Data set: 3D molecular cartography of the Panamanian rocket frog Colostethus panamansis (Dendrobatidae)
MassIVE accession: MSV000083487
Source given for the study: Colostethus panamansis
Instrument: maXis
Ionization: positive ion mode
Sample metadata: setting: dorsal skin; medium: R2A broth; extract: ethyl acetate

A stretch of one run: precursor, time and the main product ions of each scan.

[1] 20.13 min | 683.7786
- ++++ [over 50%]: 216.9229	226.9499	133.0831	177.1107	210.1164
- +++ [20 to 50%]: 615.4247	166.0899	223.1235	657.3724	309.1862	551.3453	681.2806	377.2111	175.0978

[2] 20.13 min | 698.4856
- ++++ [over 50%]: 698.4862
- ++ [5 to 20%]: 226.9512	173.1514	175.0929	188.1036	144.0807
- + [up to 5%]: 166.0905	283.1706	133.0828	177.1123	117.0909	251.0313	561.3959	585.4113

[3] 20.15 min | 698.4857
- ++++ [over 50%]: 698.4857
- ++ [5 to 20%]: 226.9524	173.1537	188.1013	231.1964
- + [up to 5%]: 218.9219	232.1279	210.1150	254.1473	221.1365	133.0857	696.5056	214.1548	174.1552

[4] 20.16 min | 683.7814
- ++++ [over 50%]: 216.9238	226.9499
- +++ [20 to 50%]: 144.0764	352.9031	276.1581	177.1168	663.4746	218.9194	115.1093	133.0852
- ++ [5 to 20%]: 410.8528	283.1778	617.4571	210.1194

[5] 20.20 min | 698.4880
- ++++ [over 50%]: 698.4886
- ++ [5 to 20%]: 226.9529
- + [up to 5%]: 185.1365	173.1565	362.9282	377.2137	430.9145	166.0899	158.9631	232.1315	294.9353	429.2772	210.1171	177.1144

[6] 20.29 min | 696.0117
- ++++ [over 50%]: 226.9507
- +++ [20 to 50%]: 216.9228	173.1549	231.1940	352.9006
- ++ [5 to 20%]: 115.1139	158.9663	420.8866	354.8980	362.9254	101.0962	671.0872	429.2773	117.0900

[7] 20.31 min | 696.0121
- ++++ [over 50%]: 226.9510	173.1538	231.1942
- +++ [20 to 50%]: 352.8973	185.1333	216.9201	117.0917	420.8835	362.9276	214.1572	158.9645	243.1776
- ++ [5 to 20%]: 696.0079	354.9011

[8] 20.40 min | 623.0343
- ++++ [over 50%]: 540.0066	623.0324
- +++ [20 to 50%]: 477.9862	393.9693	216.9241
- ++ [5 to 20%]: 455.9869	558.0186	475.9923	158.9621	226.9524	478.9869	415.9719	541.0020	331.9555

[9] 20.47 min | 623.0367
- ++++ [over 50%]: 540.0035	623.0322
- +++ [20 to 50%]: 477.9917	558.0147	393.9688	455.9903	475.9897
- ++ [5 to 20%]: 415.9767	413.9779	541.0084	331.9532	351.9595	457.9835	353.9510

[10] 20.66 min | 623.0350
- ++++ [over 50%]: 623.0321	540.0046
- +++ [20 to 50%]: 477.9894	558.0182	475.9944	393.9698
- ++ [5 to 20%]: 455.9884	413.9789	331.9551	541.0083	415.9766	351.9596	457.9824	289.9445

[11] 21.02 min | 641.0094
- ++++ [over 50%]: 602.0244
- +++ [20 to 50%]: 603.0184	528.7239	580.6710	638.0138	567.0615	107.0846	165.0583	495.8191	637.9693	290.0473	251.1309	532.9186
- ++ [5 to 20%]: 247.2481
